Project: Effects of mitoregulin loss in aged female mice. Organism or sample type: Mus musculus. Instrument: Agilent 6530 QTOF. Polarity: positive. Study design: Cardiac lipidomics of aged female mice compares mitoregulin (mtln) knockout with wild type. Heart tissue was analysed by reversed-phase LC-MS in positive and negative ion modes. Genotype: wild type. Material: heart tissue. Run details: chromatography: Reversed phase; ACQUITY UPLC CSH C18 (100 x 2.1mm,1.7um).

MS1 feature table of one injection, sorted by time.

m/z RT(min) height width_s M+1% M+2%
331.160 13.28 7.4e3 23 15 -
889.729 13.28 3.1e3 6 - -
227.205 13.28 2.2e3 19 - -
1001.766 13.29 1.3e4 5 69 -
1017.733 13.29 5.5e3 6 - -
1027.787 13.29 2.6e3 6 - -
768.706 13.31 4.9e3 8 53 20
882.750 13.31 4.9e3 7 63 -
799.677 13.31 2.5e3 6 62 20
1139.879 13.31 2.3e3 7 73 -
838.780 13.31 1.9e3 7 58 27
1022.815 13.32 1.7e4 7 71 59
1066.875 13.32 6.4e3 6 77 -
1080.890 13.32 5.1e3 7 76 -
794.721 13.33 1.7e4 7 56 16
864.801 13.33 5.3e3 6 65 -
878.803 13.33 3.6e3 6 66 -
1430.008 13.33 2.1e3 8 81 44
913.734 13.33 1.9e3 5 - -
358.368 13.33 1.8e3 20 - -
908.767 13.34 1.3e4 7 79 -
1447.030 13.34 8.0e3 8 91 43
344.228 13.34 4.4e3 31 - -
1421.013 13.34 3.3e3 7 90 42
1456.025 13.34 1.9e3 9 80 -
943.713 13.35 2.3e4 9 63 28
967.848 13.35 1.4e4 10 - -
978.826 13.35 1.2e4 6 61 -
369.351 13.35 5.4e3 6 32 -
911.777 13.35 4.6e3 11 49 -
1010.864 13.35 2.0e3 9 - -
977.795 13.36 8.5e3 7 - -
1473.037 13.36 5.8e3 10 88 47
1021.738 13.36 1.9e3 10 - -
969.732 13.38 2.2e4 9 73 33
1473.050 13.38 5.7e3 9 91 48
905.828 13.39 1.2e4 6 36 11
935.782 13.39 9.5e3 11 - -
1084.881 13.39 2.2e3 8 60 33
934.784 13.40 1.4e4 11 69 -
1003.774 13.40 8.8e3 13 - -
1068.896 13.40 5.3e3 4 85 -
1084.893 13.40 2.3e3 6 - -
939.749 13.40 2.0e3 12 - -
1027.839 13.40 1.9e3 3 - -
825.695 13.41 1.2e4 8 57 17
841.669 13.41 3.3e3 8 59 26
1083.910 13.41 3.0e3 9 - -
388.254 13.41 1.9e3 31 - -
960.801 13.42 9.6e3 9 71 33
1499.051 13.42 4.0e3 9 84 43
1020.750 13.42 2.2e3 6 - -
492.403 13.42 2.0e3 37 - -
867.682 13.44 1.1e4 6 61 28
1680.420 13.44 2.1e3 5 - -
979.772 13.45 8.3e3 5 - -
261.131 13.45 6.6e3 56 - -
1045.894 13.48 4.0e3 11 - -
914.801 13.48 3.2e3 11 64 -
1059.905 13.48 2.9e3 11 - -
861.751 13.48 2.1e3 8 - -
1024.830 13.51 1.7e4 12 73 -
988.730 13.51 1.8e3 8 73 -
928.821 13.52 2.1e4 4 56 -
356.349 13.52 1.9e3 25 - -
955.836 13.53 2.3e4 6 - -
300.199 13.53 6.2e3 6 - -
940.814 13.53 4.4e3 16 65 -
1082.903 13.53 2.4e3 9 - -
881.749 13.53 2.2e3 10 - -
1108.870 13.53 1.8e3 12 79 50
792.590 13.53 1.8e3 6 - -
793.122 13.53 1.7e3 5 - -
988.714 13.53 1.6e3 9 79 -
887.769 13.54 3.6e3 9 65 27
1108.886 13.54 1.9e3 11 77 48
939.802 13.55 2.2e3 14 - -
317.323 13.55 1.7e3 49 - -
782.715 13.58 1.7e3 16 - -
917.706 13.59 7.6e3 5 62 -
911.784 13.60 6.0e3 8 54 -
331.163 13.60 3.1e3 5 - -
1070.904 13.60 2.4e3 21 72 -
548.507 13.60 2.3e3 6 50 -
943.712 13.61 2.1e4 8 - -
979.841 13.61 8.2e3 4 - -
917.692 13.61 6.5e3 9 63 -
932.832 13.61 3.9e3 6 62 27
808.736 13.61 3.4e3 9 - -
965.829 13.61 1.8e3 19 - -
1004.854 13.64 9.8e3 10 69 -
938.798 13.64 4.5e3 11 - -
997.854 13.64 2.9e3 5 - -
1011.874 13.64 2.1e3 4 - -
369.350 13.65 2.1e4 6 29 5
651.031 13.65 3.1e3 7 42 -
834.595 13.66 3.3e3 16 - -
977.822 13.67 1.5e4 9 - -
1030.869 13.67 4.2e3 9 70 -
947.752 13.67 2.6e3 6 - -
388.253 13.67 1.9e3 6 - -
1044.889 13.68 1.1e4 9 80 -
1058.904 13.68 8.6e3 9 76 -
1423.024 13.68 4.1e3 8 92 45
716.630 13.68 1.7e3 6 62 -
969.727 13.70 2.4e4 9 64 -
979.774 13.70 1.9e4 4 - -
995.742 13.70 5.5e3 9 75 -
866.738 13.70 2.3e3 6 - -
839.708 13.70 1.7e3 8 75 -
391.282 13.71 2.9e3 9 - -
837.734 13.71 2.4e3 7 36 -
865.724 13.72 4.4e3 6 - -
958.831 13.72 3.7e3 5 - -
1003.819 13.72 3.4e3 4 - -
935.746 13.72 1.6e3 7 - -
317.145 13.73 1.4e4 18 17 -
331.160 13.73 6.7e3 18 17 -
239.223 13.73 4.2e3 16 17 28
1021.754 13.73 2.4e3 4 - -
909.735 13.73 1.9e3 6 - -
1084.919 13.73 1.8e3 15 78 -
891.742 13.74 5.8e3 7 59 -
225.209 13.74 4.4e3 16 15 47
211.193 13.74 2.8e3 18 - -
917.762 13.77 2.7e3 9 - -
770.738 13.77 2.6e3 7 60 -
945.734 13.78 2.0e4 9 65 30
971.749 13.78 1.6e4 9 65 30
957.812 13.78 1.2e4 6 - -
984.885 13.78 6.4e3 9 - -
877.729 13.78 5.9e3 6 - -
509.447 13.78 4.2e3 6 67 -
1003.843 13.78 2.4e3 5 - -
854.760 13.78 2.1e3 7 68 -
980.852 13.79 8.9e3 7 - -
1017.882 13.79 5.7e3 6 - -
920.731 13.79 5.4e3 10 - -
912.810 13.80 2.2e4 9 - -
957.792 13.84 1.1e4 4 - -
857.831 13.84 8.8e3 6 62 25
885.862 13.84 8.3e3 6 - -
1050.853 13.84 2.9e3 7 87 -
796.743 13.85 2.4e4 6 57 18
866.819 13.85 6.3e3 6 55 18
833.791 13.85 5.2e3 6 - -
1646.516 13.85 5.1e3 5 98 59
998.788 13.85 2.8e3 4 - -
1641.538 13.85 2.2e3 6 92 -
856.801 13.85 1.9e3 4 - -
910.789 13.86 8.9e3 8 83 -
911.868 13.86 4.9e3 8 - -
1639.475 13.86 1.8e3 5 125 -
936.805 13.87 1.9e4 7 69 -
827.715 13.87 1.2e4 7 - -
1026.851 13.87 1.2e4 9 71 -
962.825 13.87 1.1e4 12 67 -
981.807 13.87 1.0e4 6 - -
1046.912 13.87 6.7e3 9 74 -
1060.928 13.87 5.0e3 9 69 -
997.761 13.87 3.9e3 15 - -
1665.490 13.87 3.4e3 5 104 72
843.687 13.87 3.1e3 6 58 24
801.696 13.87 2.5e3 6 49 -
941.771 13.87 2.0e3 4 - -
990.876 13.87 1.9e3 6 71 -
1005.817 13.89 2.1e3 7 - -
1691.507 13.90 2.9e3 4 100 62
869.703 13.91 1.1e4 6 61 28
1684.463 13.91 3.4e3 5 113 75
1426.391 13.91 1.8e3 6 78 53
856.754 13.92 2.2e3 3 - -
989.845 13.92 1.6e3 14 - -
895.719 13.93 2.4e4 9 63 28
666.621 13.95 6.3e3 9 55 16
863.773 13.95 3.3e3 9 61 28
369.353 13.96 1.0e4 9 30 7
916.832 13.97 4.5e3 8 53 -
915.824 13.97 3.3e3 6 - -
194.118 13.97 2.2e3 73 - -
988.889 13.98 3.1e3 6 - -
942.844 13.99 4.6e3 9 61 -
883.782 13.99 2.6e3 15 - -
240.153 14.00 2.1e3 76 - -
196.129 14.00 2.0e3 23 - -
982.875 14.02 1.3e4 9 - -
990.739 14.02 2.1e3 10 68 -
1052.870 14.03 2.7e3 9 79 -
886.792 14.05 1.9e3 9 - -
908.802 14.06 1.7e4 7 55 18
938.817 14.06 1.1e4 20 70 -
935.834 14.06 2.7e3 8 - -
948.768 14.08 7.2e3 16 51 -
913.801 14.08 5.1e3 8 - -
947.749 14.09 1.1e4 14 - -
992.884 14.09 1.9e3 5 70 -
961.871 14.10 3.3e3 6 - -
856.772 14.10 1.9e3 12 - -
945.734 14.11 9.8e3 7 72 -
1060.926 14.11 7.1e3 9 75 -
997.765 14.11 5.0e3 7 74 -
930.770 14.12 2.2e4 6 - -
1046.912 14.12 9.2e3 9 74 -
810.755 14.12 4.8e3 9 63 -
1032.895 14.12 3.7e3 8 73 -
836.771 14.13 1.4e4 7 57 20
981.799 14.13 1.4e4 9 - -
992.865 14.13 2.1e3 6 - -
971.749 14.15 2.2e4 8 65 -
1006.880 14.15 5.7e3 9 - -
881.776 14.15 4.9e3 7 - -
1007.865 14.15 4.6e3 5 - -
841.727 14.15 1.8e3 9 58 -
222.112 14.15 1.7e3 22 - -
907.791 14.16 1.1e4 6 - -
832.777 14.16 1.8e3 13 - -
1002.850 14.17 2.4e4 9 70 -
1002.001 14.17 2.7e3 6 - -
1023.772 14.17 2.0e3 9 88 -
973.760 14.18 1.1e4 14 - -
933.819 14.18 7.9e3 9 - -
867.744 14.18 4.7e3 8 62 27
911.747 14.18 3.5e3 6 - -
1016.020 14.18 3.0e3 6 65 28
1072.925 14.18 2.2e3 9 83 -
772.755 14.18 1.9e3 6 70 -
1086.939 14.18 1.6e3 10 86 -
305.157 14.21 2.6e3 18 - -
893.759 14.22 9.6e3 6 62 29
937.769 14.22 2.4e3 4 - -
896.769 14.22 2.1e3 5 - -
317.145 14.23 1.7e4 18 - -
919.778 14.23 8.2e3 6 68 -
858.792 14.23 5.5e3 8 64 -
239.224 14.23 4.4e3 16 18 40
1055.902 14.24 1.7e4 6 82 33
984.878 14.24 1.7e4 8 - -
1143.006 14.24 1.4e4 6 83 35
1157.022 14.24 1.3e4 6 82 36
331.161 14.24 9.1e3 16 16 -
225.209 14.24 6.1e3 16 17 35
211.193 14.24 3.1e3 18 - -
1077.883 14.24 1.8e3 6 107 -
261.132 14.25 7.4e3 58 - -
958.811 14.27 2.3e4 4 - -
1036.925 14.27 1.9e4 14 70 28
983.811 14.27 1.4e4 7 - -
1048.927 14.27 9.9e3 8 73 -
1062.943 14.27 7.8e3 6 78 29
974.767 14.27 7.1e3 11 46 -
1028.866 14.27 6.6e3 11 75 -
999.780 14.27 4.9e3 8 72 38
1022.910 14.28 2.4e4 14 75 31
913.768 14.28 1.1e4 6 - -
887.750 14.28 6.7e3 6 - -
992.899 14.28 4.9e3 4 71 -
967.879 14.28 2.8e3 4 - -
932.796 14.29 2.2e4 14 - -
940.831 14.29 8.6e3 18 - -
886.844 14.31 1.8e3 5 - -
845.704 14.31 1.7e3 7 - -
990.854 14.32 4.0e3 5 65 -
1017.860 14.32 1.7e3 12 - -
895.847 14.34 1.6e4 7 - -
897.732 14.34 1.4e4 6 - -
964.838 14.34 1.1e4 9 69 -
1688.484 14.34 4.5e3 4 126 74
899.749 14.34 4.4e3 6 - -
1683.530 14.34 2.9e3 4 106 66
1016.860 14.36 2.4e3 9 - -
898.745 14.37 9.6e3 6 - -
577.517 14.37 1.9e3 5 - -
966.842 14.38 6.5e3 6 - -
919.841 14.38 2.5e3 8 - -
943.839 14.38 2.0e3 14 - -
603.534 14.38 1.7e3 5 48 -
958.880 14.40 2.4e4 6 70 -
923.749 14.40 1.7e4 8 67 29
984.894 14.40 1.1e4 6 - -
944.859 14.40 4.1e3 9 - -
1031.880 14.40 2.9e3 6 - -
950.806 14.41 5.7e3 6 - -
217.105 14.41 5.6e3 108 11 -
386.379 14.43 3.2e3 6 32 -
1029.000 14.43 3.0e3 5 - -
674.676 14.43 2.3e3 4 - -
1338.286 14.44 1.1e4 5 95 47
966.855 14.44 8.5e3 11 69 -
858.795 14.44 6.2e3 4 70 -
915.810 14.44 4.6e3 11 - -
680.482 14.44 3.3e3 90 55 -
1332.305 14.44 3.1e3 5 - -
1326.284 14.44 2.9e3 5 83 47
1316.298 14.44 2.5e3 5 82 37
889.778 14.44 2.2e3 5 - -
832.784 14.44 2.2e3 4 - -
1337.309 14.44 2.0e3 6 - -
1322.312 14.44 1.9e3 6 77 -
1010.873 14.45 8.0e3 5 69 -
668.637 14.45 2.2e3 6 52 -
776.563 14.45 1.8e3 8 54 -
941.831 14.47 6.6e3 19 - -
1055.900 14.47 4.4e3 6 105 -
894.828 14.47 3.3e3 4 - -
1143.009 14.47 2.6e3 5 75 -
1157.022 14.47 2.5e3 5 89 47
808.778 14.48 4.9e3 5 59 -
1009.834 14.48 4.2e3 3 - -
1074.947 14.48 3.7e3 9 82 -
782.758 14.48 1.8e3 4 - -
959.813 14.49 1.2e4 4 - -
1022.914 14.49 9.9e3 5 72 -
838.788 14.49 9.8e3 6 - -
1036.923 14.49 9.5e3 8 77 -
1048.930 14.49 7.4e3 6 67 -
1062.942 14.49 6.3e3 6 71 -
869.761 14.49 3.7e3 6 74 -
1088.957 14.49 3.1e3 8 65 -
1035.874 14.49 1.9e3 3 - -
843.755 14.49 1.6e3 6 - -
1030.883 14.50 1.4e4 6 74 -
1024.930 14.50 1.3e4 10 - -
909.808 14.50 1.0e4 4 - -
895.779 14.50 7.8e3 5 75 -
478.390 14.50 3.9e3 57 - -
1044.051 14.50 2.0e3 5 - -
834.792 14.51 2.4e4 5 61 19
1038.935 14.51 1.3e4 6 71 -
921.808 14.51 7.0e3 4 - -
813.703 14.51 1.8e3 20 - -
1030.018 14.51 1.6e3 7 - -
919.859 14.53 6.4e3 6 - -
391.285 14.53 4.7e3 35 - -
849.772 14.53 1.9e3 9 - -
942.850 14.54 2.4e4 7 65 -
944.880 14.54 1.1e4 5 - -
1050.942 14.54 9.7e3 7 72 -
1025.931 14.54 8.6e3 8 - -
1057.906 14.54 3.3e3 9 - -
358.368 14.54 2.2e3 92 38 -
1096.966 14.54 2.1e3 9 62 -
778.595 14.54 1.8e3 30 - -
886.823 14.55 2.3e4 7 61 -
1064.956 14.55 8.1e3 7 73 -
898.795 14.55 5.1e3 25 - -
1009.891 14.55 4.4e3 3 - -
1090.971 14.55 4.2e3 6 74 -
1077.960 14.55 4.2e3 6 - -
792.778 14.55 3.7e3 6 50 -
1011.857 14.55 3.7e3 5 - -
968.863 14.56 1.1e4 9 64 -
941.803 14.56 6.1e3 3 - -
289.293 14.56 4.2e3 103 - -
211.194 14.56 4.1e3 7 - -
1082.923 14.56 1.8e3 9 82 -
992.871 14.57 8.2e3 11 83 -
994.893 14.57 7.6e3 15 67 -
1020.922 14.57 6.5e3 6 67 -
1072.961 14.57 2.4e3 9 86 -
1018.888 14.58 5.2e3 7 81 -
664.456 14.58 1.8e3 47 - -
857.761 14.60 7.5e3 6 56 22
899.766 14.60 5.9e3 4 - -
951.892 14.60 5.7e3 5 - -
1046.937 14.60 2.7e3 14 - -
873.755 14.60 2.2e3 4 - -
827.728 14.60 1.7e3 17 - -
925.773 14.61 1.0e4 4 - -
951.788 14.61 6.7e3 4 - -
926.788 14.61 6.4e3 4 52 -
1062.895 14.61 5.7e3 4 84 -
961.857 14.62 1.2e4 4 - -
1003.938 14.62 5.1e3 5 - -
848.787 14.62 2.7e3 18 - -
1026.947 14.63 2.1e4 6 81 -
1040.959 14.63 1.9e4 6 72 29
940.860 14.64 7.4e3 4 - -
1467.142 14.64 2.3e3 4 83 59
1493.153 14.64 1.7e3 4 112 -
1032.906 14.67 2.1e4 6 78 -
1076.956 14.67 5.4e3 5 - -
806.785 14.67 1.8e3 4 - -
892.842 14.68 1.7e4 4 - -
920.884 14.68 1.4e4 3 - -
893.835 14.68 1.3e4 3 - -
810.796 14.68 1.3e4 3 - -
1066.973 14.68 6.5e3 8 62 -
841.760 14.68 4.6e3 5 59 -
901.810 14.68 4.3e3 14 - -
825.778 14.68 2.6e3 17 - -
1059.931 14.68 2.5e3 10 - -
812.797 14.68 2.5e3 3 - -
1116.996 14.68 2.2e3 8 82 -
1103.974 14.68 2.0e3 7 - -
537.534 14.68 1.7e3 7 - -
946.908 14.69 2.0e4 4 57 -
548.505 14.69 1.2e4 31 - -
867.799 14.69 8.1e3 6 53 -
922.010 14.69 5.3e3 32 - -
865.823 14.69 4.0e3 4 - -
